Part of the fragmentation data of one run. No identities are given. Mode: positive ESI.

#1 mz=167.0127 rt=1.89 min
m/z 84.9602 I 1.00; m/z 102.9706 I 0.13; m/z 115.9701 I 0.10
m/z 121.0843 I 0.08; m/z 125.9863 I 0.08; m/z 138.9862 I 0.06
m/z 141.9854 I 0.08; m/z 143.9752 I 0.13; m/z 144.0008 I 0.09
m/z 149.0233 I 0.17

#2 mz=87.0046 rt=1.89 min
m/z 87.0045 I 1.00; m/z 87.0446 I 0.78; m/z 87.0812 I 0.04
m/z 87.0921 I 0.07

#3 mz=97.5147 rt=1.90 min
m/z 86.0071 I 1.00; m/z 88.9530 I 0.05; m/z 90.9482 I 0.25

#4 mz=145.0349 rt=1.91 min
m/z 84.9603 I 0.08; m/z 97.0079 I 0.03; m/z 103.9559 I 0.13
m/z 104.0087 I 0.05; m/z 121.9663 I 0.89; m/z 122.0194 I 1.00

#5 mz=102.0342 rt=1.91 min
m/z 84.0529 I 0.29; m/z 88.0238 I 0.42; m/z 90.0011 I 0.07
m/z 91.0014 I 0.07; m/z 97.0079 I 1.00

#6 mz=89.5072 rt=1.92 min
m/z 87.0045 I 1.00; m/z 87.5062 I 0.04

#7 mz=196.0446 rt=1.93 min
m/z 80.9456 I 0.05; m/z 98.9559 I 0.08; m/z 116.9664 I 1.00
m/z 130.9819 I 0.04; m/z 139.9820 I 0.11; m/z 142.9816 I 0.02
m/z 144.9610 I 0.04; m/z 153.9976 I 0.04; m/z 171.0130 I 0.05
m/z 173.0286 I 0.35

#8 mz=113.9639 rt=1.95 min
m/z 90.9481 I 1.00; m/z 91.0579 I 0.06; m/z 96.0811 I 0.04
m/z 108.9585 I 0.07; m/z 113.9638 I 0.60

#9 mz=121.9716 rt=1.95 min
m/z 80.9456 I 0.99; m/z 98.9560 I 0.26; m/z 116.9664 I 1.00

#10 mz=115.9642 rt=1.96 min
m/z 88.0759 I 0.09; m/z 90.9478 I 0.08; m/z 92.9486 I 0.47
m/z 93.0371 I 1.00; m/z 97.9595 I 0.06; m/z 115.9630 I 0.38

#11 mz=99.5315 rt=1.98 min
m/z 80.9456 I 0.22; m/z 81.0704 I 0.36; m/z 81.9457 I 0.05
m/z 83.0860 I 0.04; m/z 86.0041 I 0.02; m/z 87.0046 I 0.05
m/z 88.0047 I 1.00; m/z 97.0099 I 0.26

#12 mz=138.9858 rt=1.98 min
m/z 83.0497 I 0.04; m/z 93.0702 I 0.03; m/z 97.9598 I 0.15
m/z 114.9710 I 0.03; m/z 115.9702 I 1.00; m/z 116.9723 I 0.06
m/z 121.0286 I 0.18; m/z 121.0479 I 0.68; m/z 121.1013 I 0.03
m/z 138.9858 I 0.74

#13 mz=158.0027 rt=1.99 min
m/z 97.0080 I 0.25; m/z 102.0916 I 0.06; m/z 106.9923 I 0.86
m/z 111.9686 I 0.07; m/z 125.0026 I 1.00; m/z 158.0025 I 0.04

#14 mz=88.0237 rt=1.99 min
m/z 85.0074 I 0.10; m/z 86.0075 I 1.00; m/z 88.0223 I 0.81

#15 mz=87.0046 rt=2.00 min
m/z 87.0045 I 1.00; m/z 87.0445 I 0.68; m/z 87.0923 I 0.03

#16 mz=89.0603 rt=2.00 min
m/z 87.0045 I 1.00

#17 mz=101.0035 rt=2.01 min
m/z 82.9424 I 0.11; m/z 83.0497 I 1.00; m/z 83.0865 I 0.02
m/z 89.0023 I 0.45; m/z 90.0014 I 0.08; m/z 98.0077 I 0.12

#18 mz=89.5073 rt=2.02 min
m/z 87.0045 I 1.00; m/z 87.5054 I 0.02

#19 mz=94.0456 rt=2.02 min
m/z 80.0349 I 0.27; m/z 82.0144 I 1.00; m/z 91.0018 I 0.07

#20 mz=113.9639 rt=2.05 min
m/z 90.9482 I 1.00; m/z 91.0581 I 0.06; m/z 96.0812 I 0.03
m/z 108.9586 I 0.06; m/z 113.9639 I 0.57

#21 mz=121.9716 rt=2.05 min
m/z 80.9456 I 0.97; m/z 98.9560 I 0.24; m/z 116.9664 I 1.00

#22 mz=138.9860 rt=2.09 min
m/z 83.0497 I 0.04; m/z 93.0703 I 0.04; m/z 97.9598 I 0.13
m/z 113.9640 I 0.02; m/z 114.9713 I 0.03; m/z 115.9702 I 1.00
m/z 116.9722 I 0.08; m/z 121.0286 I 0.15; m/z 121.0478 I 0.18
m/z 138.9859 I 0.69

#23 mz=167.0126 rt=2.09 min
m/z 84.9602 I 1.00; m/z 102.9706 I 0.07; m/z 107.0859 I 0.05
m/z 115.9702 I 0.08; m/z 116.9666 I 0.05; m/z 121.0842 I 0.07
m/z 125.9865 I 0.07; m/z 138.9857 I 0.06; m/z 143.9754 I 0.15
m/z 149.0234 I 0.20

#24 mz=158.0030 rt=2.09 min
m/z 97.0080 I 0.31; m/z 102.0916 I 0.06; m/z 106.9923 I 0.92
m/z 111.9688 I 0.06; m/z 125.0026 I 1.00; m/z 158.0024 I 0.04

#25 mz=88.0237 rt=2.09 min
m/z 85.0071 I 0.13; m/z 86.0068 I 1.00; m/z 88.0222 I 0.77

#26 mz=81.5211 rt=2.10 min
m/z 81.0176 I 0.86; m/z 81.0451 I 0.07; m/z 81.0704 I 1.00

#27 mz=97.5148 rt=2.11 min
m/z 86.0071 I 1.00; m/z 88.9530 I 0.12; m/z 90.9482 I 0.17

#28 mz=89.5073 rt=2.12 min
m/z 87.0045 I 1.00; m/z 87.5058 I 0.03

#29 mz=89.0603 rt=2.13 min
m/z 87.0045 I 1.00

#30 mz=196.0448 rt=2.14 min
m/z 80.9457 I 0.04; m/z 98.9559 I 0.07; m/z 116.9664 I 1.00
m/z 130.9818 I 0.04; m/z 139.9822 I 0.11; m/z 144.9610 I 0.09
m/z 171.0132 I 0.06; m/z 173.0288 I 0.36; m/z 190.9845 I 0.04

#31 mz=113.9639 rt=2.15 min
m/z 90.9482 I 1.00; m/z 91.0015 I 0.04; m/z 91.0579 I 0.08
m/z 96.0812 I 0.04; m/z 108.9588 I 0.07; m/z 113.9639 I 0.57

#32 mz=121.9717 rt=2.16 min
m/z 80.9456 I 0.93; m/z 98.9560 I 0.24; m/z 116.9664 I 1.00

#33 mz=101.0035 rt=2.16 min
m/z 82.9426 I 0.03; m/z 83.0497 I 1.00; m/z 89.0024 I 0.45
m/z 90.0013 I 0.04; m/z 98.0076 I 0.15

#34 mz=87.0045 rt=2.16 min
m/z 86.9565 I 0.03; m/z 87.0046 I 1.00; m/z 87.0446 I 0.82
m/z 87.0921 I 0.05

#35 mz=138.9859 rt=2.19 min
m/z 83.0497 I 0.03; m/z 93.0703 I 0.04; m/z 97.9597 I 0.13
m/z 114.9708 I 0.03; m/z 115.9702 I 1.00; m/z 116.9722 I 0.09
m/z 121.0285 I 0.22; m/z 121.0477 I 0.10; m/z 121.1013 I 0.04
m/z 138.9858 I 0.66

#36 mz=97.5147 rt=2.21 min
m/z 86.0074 I 1.00; m/z 88.9527 I 0.14; m/z 90.9480 I 0.15
m/z 95.0092 I 0.04

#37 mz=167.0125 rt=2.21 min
m/z 84.9602 I 1.00; m/z 102.9705 I 0.07; m/z 115.9702 I 0.07
m/z 121.1013 I 0.04; m/z 125.9862 I 0.07; m/z 138.9859 I 0.05
m/z 141.9858 I 0.06; m/z 143.9656 I 0.04; m/z 143.9753 I 0.10
m/z 149.0234 I 0.15

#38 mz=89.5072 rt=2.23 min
m/z 87.0045 I 1.00; m/z 87.5061 I 0.03

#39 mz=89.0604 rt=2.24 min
m/z 87.0045 I 1.00

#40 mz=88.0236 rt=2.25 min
m/z 85.0074 I 0.09; m/z 86.0075 I 1.00; m/z 88.0220 I 0.54

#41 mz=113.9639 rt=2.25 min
m/z 90.9482 I 1.00; m/z 91.0014 I 0.03; m/z 91.0577 I 0.07
m/z 96.0810 I 0.04; m/z 108.9587 I 0.06; m/z 113.9639 I 0.56

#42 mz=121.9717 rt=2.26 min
m/z 80.9456 I 0.98; m/z 98.9559 I 0.24; m/z 116.9664 I 1.00

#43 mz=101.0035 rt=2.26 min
m/z 82.9424 I 0.05; m/z 82.9525 I 0.02; m/z 83.0497 I 1.00
m/z 83.0859 I 0.04; m/z 89.0025 I 0.50; m/z 92.0134 I 0.02
m/z 98.0077 I 0.17

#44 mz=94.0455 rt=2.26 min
m/z 80.0349 I 0.38; m/z 80.9455 I 0.07; m/z 82.0143 I 1.00
m/z 92.0001 I 0.10

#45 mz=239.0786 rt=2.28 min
m/z 84.9603 I 0.26; m/z 95.0082 I 0.11; m/z 105.0335 I 0.19
m/z 109.1018 I 0.12; m/z 147.0255 I 0.12; m/z 182.9072 I 0.19
m/z 200.9180 I 1.00; m/z 218.9288 I 0.47

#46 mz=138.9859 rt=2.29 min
m/z 83.0495 I 0.03; m/z 93.0702 I 0.05; m/z 97.9598 I 0.13
m/z 115.9702 I 1.00; m/z 116.9719 I 0.11; m/z 121.0285 I 0.19
m/z 121.0476 I 0.11; m/z 121.1013 I 0.03; m/z 138.9858 I 0.76

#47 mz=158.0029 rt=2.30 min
m/z 97.0080 I 0.29; m/z 102.0917 I 0.07; m/z 106.9922 I 0.87
m/z 111.9685 I 0.05; m/z 113.9639 I 0.02; m/z 125.0026 I 1.00
m/z 158.0031 I 0.06

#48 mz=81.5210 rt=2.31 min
m/z 80.9457 I 0.04; m/z 81.0175 I 0.95; m/z 81.0454 I 0.05
m/z 81.0705 I 1.00

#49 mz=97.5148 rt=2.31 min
m/z 86.0071 I 1.00; m/z 88.9528 I 0.06; m/z 90.9481 I 0.14

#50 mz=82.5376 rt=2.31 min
m/z 80.0349 I 1.00

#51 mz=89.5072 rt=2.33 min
m/z 87.0045 I 1.00; m/z 87.5063 I 0.03

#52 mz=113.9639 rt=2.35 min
m/z 90.9482 I 1.00; m/z 91.0016 I 0.03; m/z 91.0578 I 0.10
m/z 96.0810 I 0.05; m/z 108.9587 I 0.07; m/z 113.9639 I 0.56

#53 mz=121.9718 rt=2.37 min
m/z 80.9456 I 0.93; m/z 98.9560 I 0.23; m/z 116.9664 I 1.00

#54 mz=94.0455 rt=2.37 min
m/z 80.0349 I 0.26; m/z 82.0144 I 1.00; m/z 92.0575 I 0.03

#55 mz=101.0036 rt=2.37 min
m/z 82.9423 I 0.09; m/z 83.0497 I 1.00; m/z 84.0895 I 0.03
m/z 88.8878 I 0.03; m/z 89.0025 I 0.36; m/z 90.0012 I 0.03
m/z 98.0078 I 0.12

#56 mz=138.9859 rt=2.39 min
m/z 83.0497 I 0.04; m/z 93.0704 I 0.06; m/z 97.9598 I 0.11
m/z 113.9638 I 0.04; m/z 114.9711 I 0.03; m/z 115.9702 I 1.00
m/z 116.9724 I 0.10; m/z 121.0285 I 0.22; m/z 121.0477 I 0.10
m/z 138.9859 I 0.73

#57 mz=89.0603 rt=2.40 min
m/z 87.0046 I 1.00

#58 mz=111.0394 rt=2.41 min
m/z 83.0495 I 0.03; m/z 87.0046 I 0.15; m/z 88.0047 I 1.00
m/z 91.0548 I 0.05; m/z 93.0704 I 0.12; m/z 97.0099 I 0.40

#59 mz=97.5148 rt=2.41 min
m/z 86.0071 I 1.00; m/z 88.9529 I 0.05; m/z 90.9482 I 0.07

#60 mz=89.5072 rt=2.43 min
m/z 87.0046 I 1.00; m/z 87.5059 I 0.03

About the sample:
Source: Streptomyces albus
Mass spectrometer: Q Exactive
Preparation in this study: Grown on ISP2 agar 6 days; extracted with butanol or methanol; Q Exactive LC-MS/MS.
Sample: strain: J1074; medium: ISP2 agar; time: 6 days
Dataset: Streptomyces albus J1074
Accession: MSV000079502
